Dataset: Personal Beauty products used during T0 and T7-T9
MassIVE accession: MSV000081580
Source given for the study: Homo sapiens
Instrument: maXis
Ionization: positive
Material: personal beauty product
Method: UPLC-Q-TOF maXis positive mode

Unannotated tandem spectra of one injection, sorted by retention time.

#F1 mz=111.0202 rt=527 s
pico 109.0199 intens. 100

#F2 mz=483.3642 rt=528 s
pico 87.0445 intens. 4
pico 107.9659 intens. 4
pico 188.9033 intens. 3
pico 241.1259 intens. 4
pico 257.1105 intens. 5
pico 300.8057 intens. 4
pico 346.7909 intens. 4
pico 358.7688 intens. 3
pico 374.2310 intens. 4
pico 377.8432 intens. 3
pico 403.3824 intens. 4
pico 409.8363 intens. 4
pico 421.9498 intens. 3
pico 430.4452 intens. 3
pico 433.9747 intens. 4
pico 435.8777 intens. 4
pico 478.1527 intens. 4
pico 483.3654 intens. 100

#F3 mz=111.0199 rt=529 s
pico 88.0024 intens. 90
pico 92.9468 intens. 64
pico 97.0094 intens. 100
pico 98.9615 intens. 64
pico 109.0179 intens. 84

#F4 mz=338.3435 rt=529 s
pico 100.0741 intens. 92
pico 125.0992 intens. 59
pico 125.1281 intens. 100
pico 141.1196 intens. 78
pico 188.9034 intens. 73
pico 190.8978 intens. 33
pico 198.9968 intens. 72
pico 213.2048 intens. 63
pico 296.3027 intens. 61
pico 297.8686 intens. 39
pico 299.1669 intens. 73
pico 308.8966 intens. 100
pico 311.1263 intens. 53
pico 312.6606 intens. 59
pico 321.3071 intens. 64
pico 330.1186 intens. 59

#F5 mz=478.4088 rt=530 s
pico 82.9467 intens. 56
pico 87.0438 intens. 77
pico 97.0995 intens. 82
pico 137.0032 intens. 44
pico 137.1265 intens. 40
pico 173.0168 intens. 42
pico 191.8934 intens. 42
pico 194.1943 intens. 40
pico 216.9235 intens. 40
pico 222.1264 intens. 44
pico 255.9517 intens. 49
pico 433.8301 intens. 45
pico 459.3068 intens. 44
pico 461.3775 intens. 34
pico 464.3780 intens. 35
pico 474.6774 intens. 36
pico 476.4028 intens. 44
pico 478.4101 intens. 100

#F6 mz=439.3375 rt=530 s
pico 132.9865 intens. 5
pico 164.9212 intens. 4
pico 178.8839 intens. 8
pico 181.9332 intens. 6
pico 192.9082 intens. 8
pico 196.8573 intens. 6
pico 231.7905 intens. 5
pico 235.9739 intens. 6
pico 248.8049 intens. 5
pico 249.2598 intens. 6
pico 253.8759 intens. 8
pico 269.1349 intens. 6
pico 307.3334 intens. 5
pico 315.1614 intens. 3
pico 419.3529 intens. 5
pico 421.3664 intens. 5
pico 437.3610 intens. 6
pico 439.3401 intens. 100

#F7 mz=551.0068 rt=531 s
pico 117.0913 intens. 77
pico 190.0774 intens. 64
pico 211.2442 intens. 73
pico 226.0995 intens. 55
pico 255.0683 intens. 62
pico 269.2947 intens. 50
pico 300.8887 intens. 62
pico 303.8893 intens. 51
pico 352.8032 intens. 100
pico 367.6839 intens. 74
pico 413.2646 intens. 55
pico 464.6864 intens. 54
pico 465.7841 intens. 63
pico 487.1105 intens. 63
pico 527.9966 intens. 87
pico 536.4451 intens. 58
pico 537.0027 intens. 69
pico 538.9897 intens. 65

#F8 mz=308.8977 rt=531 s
pico 80.9491 intens. 100
pico 97.0701 intens. 62
pico 101.0569 intens. 35
pico 157.8702 intens. 9
pico 158.9712 intens. 80
pico 195.1040 intens. 77
pico 258.8573 intens. 39
pico 264.8989 intens. 52
pico 280.8372 intens. 92

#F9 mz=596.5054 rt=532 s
pico 90.9774 intens. 21
pico 125.1347 intens. 20
pico 133.0846 intens. 32
pico 170.0485 intens. 20
pico 178.8811 intens. 20
pico 182.8701 intens. 19
pico 233.9017 intens. 21
pico 283.1806 intens. 28
pico 284.8222 intens. 16
pico 327.1926 intens. 19
pico 342.3479 intens. 19
pico 451.7794 intens. 21
pico 540.4951 intens. 17
pico 564.8568 intens. 16
pico 579.4913 intens. 45
pico 580.4850 intens. 24
pico 580.5657 intens. 18
pico 596.5100 intens. 100

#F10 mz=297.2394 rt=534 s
pico 131.9729 intens. 35
pico 184.8894 intens. 100
pico 218.1035 intens. 73
pico 230.8834 intens. 60
pico 256.9163 intens. 72
pico 256.9386 intens. 13
pico 297.2386 intens. 44

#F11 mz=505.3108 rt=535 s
pico 133.0891 intens. 17
pico 135.1042 intens. 33
pico 188.9064 intens. 22
pico 195.1209 intens. 18
pico 317.0775 intens. 23
pico 335.7304 intens. 24
pico 340.8090 intens. 18
pico 344.9798 intens. 18
pico 346.7952 intens. 18
pico 407.2894 intens. 23
pico 416.7398 intens. 20
pico 425.0229 intens. 24
pico 425.3577 intens. 73
pico 426.3648 intens. 56
pico 427.3664 intens. 18
pico 489.8156 intens. 33
pico 489.8923 intens. 25
pico 491.4321 intens. 100

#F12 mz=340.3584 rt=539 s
pico 160.9124 intens. 6
pico 165.9212 intens. 8
pico 182.0568 intens. 14
pico 190.0421 intens. 6
pico 201.1286 intens. 10
pico 215.1194 intens. 9
pico 239.9455 intens. 12
pico 240.2197 intens. 5
pico 240.2443 intens. 15
pico 284.2963 intens. 11
pico 294.8335 intens. 9
pico 322.3169 intens. 11
pico 323.1598 intens. 15
pico 338.3466 intens. 19
pico 340.3568 intens. 100

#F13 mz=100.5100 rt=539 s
pico 100.5119 intens. 100

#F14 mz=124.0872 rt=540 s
pico 123.0920 intens. 9
pico 124.0355 intens. 8
pico 124.0608 intens. 10
pico 124.0863 intens. 100

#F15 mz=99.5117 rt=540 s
pico 97.0055 intens. 24
pico 99.5081 intens. 100

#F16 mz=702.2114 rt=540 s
pico 115.0715 intens. 49
pico 168.0352 intens. 53
pico 223.0629 intens. 70
pico 225.0397 intens. 71
pico 248.9869 intens. 44
pico 285.0100 intens. 63
pico 297.0822 intens. 64
pico 299.0608 intens. 52
pico 355.0676 intens. 90
pico 371.1017 intens. 85
pico 372.1018 intens. 100
pico 389.0978 intens. 44
pico 429.0842 intens. 61
pico 447.1354 intens. 46
pico 465.1324 intens. 43
pico 466.2178 intens. 42
pico 548.2974 intens. 47
pico 700.5116 intens. 88

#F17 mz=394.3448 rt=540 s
pico 149.0304 intens. 18
pico 191.0215 intens. 13
pico 226.9553 intens. 15
pico 290.9513 intens. 26
pico 306.2089 intens. 17
pico 321.2183 intens. 13
pico 321.2468 intens. 21
pico 321.3430 intens. 11
pico 322.2545 intens. 13
pico 323.2560 intens. 16
pico 347.7619 intens. 16
pico 351.2853 intens. 20
pico 356.2546 intens. 17
pico 360.2619 intens. 22
pico 372.2037 intens. 13
pico 379.3058 intens. 16
pico 392.3240 intens. 16
pico 394.3443 intens. 100

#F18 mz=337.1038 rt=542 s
pico 107.0837 intens. 13
pico 164.9289 intens. 25
pico 181.0280 intens. 25
pico 195.0040 intens. 31
pico 219.1057 intens. 36
pico 219.8627 intens. 26
pico 221.0197 intens. 38
pico 222.8559 intens. 27
pico 302.2938 intens. 20
pico 303.3056 intens. 26
pico 316.1397 intens. 28
pico 320.3280 intens. 19
pico 321.3179 intens. 21
pico 324.0855 intens. 30
pico 335.1475 intens. 25
pico 335.1730 intens. 18
pico 335.3222 intens. 25
pico 337.1029 intens. 100

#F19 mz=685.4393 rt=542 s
pico 97.1034 intens. 54
pico 117.0891 intens. 49
pico 133.0897 intens. 35
pico 177.1095 intens. 41
pico 190.9033 intens. 31
pico 258.8989 intens. 44
pico 311.3087 intens. 35
pico 328.0954 intens. 39
pico 427.9250 intens. 37
pico 485.3438 intens. 31
pico 599.9475 intens. 31
pico 605.2961 intens. 35
pico 606.3873 intens. 31
pico 615.3741 intens. 44
pico 636.5817 intens. 37
pico 639.9468 intens. 52
pico 681.5654 intens. 39
pico 685.4308 intens. 100

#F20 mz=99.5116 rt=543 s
pico 88.0034 intens. 100
pico 94.0502 intens. 16
pico 97.0094 intens. 92

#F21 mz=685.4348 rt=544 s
pico 133.0875 intens. 16
pico 168.0481 intens. 16
pico 185.8937 intens. 14
pico 207.0125 intens. 15
pico 216.9308 intens. 20
pico 241.2496 intens. 14
pico 301.2200 intens. 14
pico 315.1615 intens. 16
pico 347.1208 intens. 13
pico 352.7908 intens. 17
pico 383.1290 intens. 13
pico 470.7142 intens. 22
pico 514.8378 intens. 13
pico 525.0689 intens. 14
pico 615.3349 intens. 13
pico 665.5854 intens. 15
pico 682.5037 intens. 14
pico 685.4336 intens. 100

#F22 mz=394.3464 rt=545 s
pico 90.9794 intens. 42
pico 151.0075 intens. 29
pico 158.9600 intens. 37
pico 195.1013 intens. 63
pico 204.2018 intens. 27
pico 217.8805 intens. 24
pico 226.9532 intens. 40
pico 235.1319 intens. 35
pico 312.8436 intens. 37
pico 322.2563 intens. 39
pico 326.8365 intens. 31
pico 347.7953 intens. 26
pico 355.8007 intens. 35
pico 358.8784 intens. 38
pico 375.7482 intens. 30
pico 377.1947 intens. 39
pico 392.2240 intens. 25
pico 394.3469 intens. 100

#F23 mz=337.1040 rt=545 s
pico 184.8867 intens. 14
pico 188.9063 intens. 37
pico 190.9022 intens. 31
pico 224.9055 intens. 35
pico 258.2437 intens. 14
pico 277.2839 intens. 26
pico 277.9961 intens. 39
pico 291.1548 intens. 28
pico 312.8612 intens. 21
pico 316.1505 intens. 34
pico 332.8261 intens. 26
pico 335.2423 intens. 34
pico 337.1073 intens. 100

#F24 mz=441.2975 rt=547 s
pico 95.0865 intens. 40
pico 107.9702 intens. 54
pico 125.0359 intens. 56
pico 135.0025 intens. 41
pico 171.0041 intens. 60
pico 178.9212 intens. 45
pico 250.9608 intens. 43
pico 306.8877 intens. 39
pico 315.1546 intens. 50
pico 379.3213 intens. 54
pico 390.2006 intens. 50
pico 390.7113 intens. 40
pico 396.3784 intens. 56
pico 401.2178 intens. 39
pico 419.2433 intens. 48
pico 438.2473 intens. 57
pico 439.3337 intens. 38
pico 439.3834 intens. 100

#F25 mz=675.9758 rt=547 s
pico 89.0612 intens. 24
pico 124.0785 intens. 25
pico 177.1108 intens. 22
pico 184.8895 intens. 45
pico 232.1298 intens. 39
pico 276.1632 intens. 22
pico 303.1657 intens. 24
pico 320.1753 intens. 23
pico 333.1708 intens. 22
pico 369.3672 intens. 22
pico 596.5977 intens. 21
pico 607.3837 intens. 23
pico 663.4442 intens. 34
pico 665.9733 intens. 21
pico 667.4626 intens. 23
pico 673.1514 intens. 26
pico 673.4902 intens. 24
pico 675.9724 intens. 100

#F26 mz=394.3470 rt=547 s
pico 80.9492 intens. 27
pico 86.1087 intens. 32
pico 90.9775 intens. 31
pico 167.0394 intens. 29
pico 209.0800 intens. 26
pico 226.9551 intens. 25
pico 238.9087 intens. 26
pico 250.1616 intens. 29
pico 290.2363 intens. 28
pico 312.3305 intens. 24
pico 316.1965 intens. 35
pico 323.2586 intens. 38
pico 324.2576 intens. 34
pico 333.2725 intens. 23
pico 347.7879 intens. 31
pico 371.9315 intens. 22
pico 375.3400 intens. 21
pico 394.3460 intens. 100

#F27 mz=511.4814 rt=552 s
pico 133.0897 intens. 32
pico 140.0731 intens. 26
pico 166.9494 intens. 21
pico 181.9493 intens. 24
pico 204.8614 intens. 24
pico 220.0750 intens. 28
pico 250.8631 intens. 27
pico 284.8090 intens. 24
pico 370.9504 intens. 26
pico 371.1687 intens. 26
pico 408.4165 intens. 100
pico 409.4326 intens. 51
pico 410.3640 intens. 22
pico 442.3015 intens. 19
pico 465.7957 intens. 22
pico 484.7135 intens. 20
pico 495.4162 intens. 20
pico 511.4792 intens. 28

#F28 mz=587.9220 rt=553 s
pico 134.0893 intens. 57
pico 228.8791 intens. 47
pico 334.9730 intens. 53
pico 359.7829 intens. 52
pico 392.3279 intens. 48
pico 428.7687 intens. 49
pico 439.2591 intens. 100
pico 446.7110 intens. 53
pico 534.7523 intens. 57
pico 576.9336 intens. 49
pico 577.4379 intens. 56
pico 579.4130 intens. 69
pico 579.7380 intens. 48
pico 579.9151 intens. 58
pico 580.4370 intens. 60
pico 584.4785 intens. 50
pico 585.4369 intens. 68
pico 587.9185 intens. 81

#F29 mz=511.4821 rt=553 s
pico 133.0898 intens. 17
pico 158.9637 intens. 14
pico 163.9068 intens. 13
pico 168.9151 intens. 13
pico 175.9500 intens. 15
pico 184.8894 intens. 21
pico 185.0814 intens. 14
pico 201.0607 intens. 14
pico 226.2162 intens. 19
pico 274.7672 intens. 16
pico 275.8722 intens. 14
pico 316.8225 intens. 14
pico 345.1717 intens. 15
pico 385.8108 intens. 14
pico 408.4238 intens. 100
pico 409.4331 intens. 13
pico 465.3812 intens. 13
pico 511.4872 intens. 29

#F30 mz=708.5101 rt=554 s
pico 233.1785 intens. 24
pico 238.9543 intens. 23
pico 244.1667 intens. 25
pico 284.8086 intens. 24
pico 439.2005 intens. 40
pico 495.2600 intens. 46
pico 496.2683 intens. 35
pico 512.3141 intens. 23
pico 551.3303 intens. 58
pico 607.3940 intens. 30
pico 608.4179 intens. 24
pico 612.5656 intens. 26
pico 615.6791 intens. 23
pico 663.4519 intens. 100
pico 663.9645 intens. 23
pico 664.4476 intens. 29
pico 703.8145 intens. 28
pico 708.5118 intens. 61
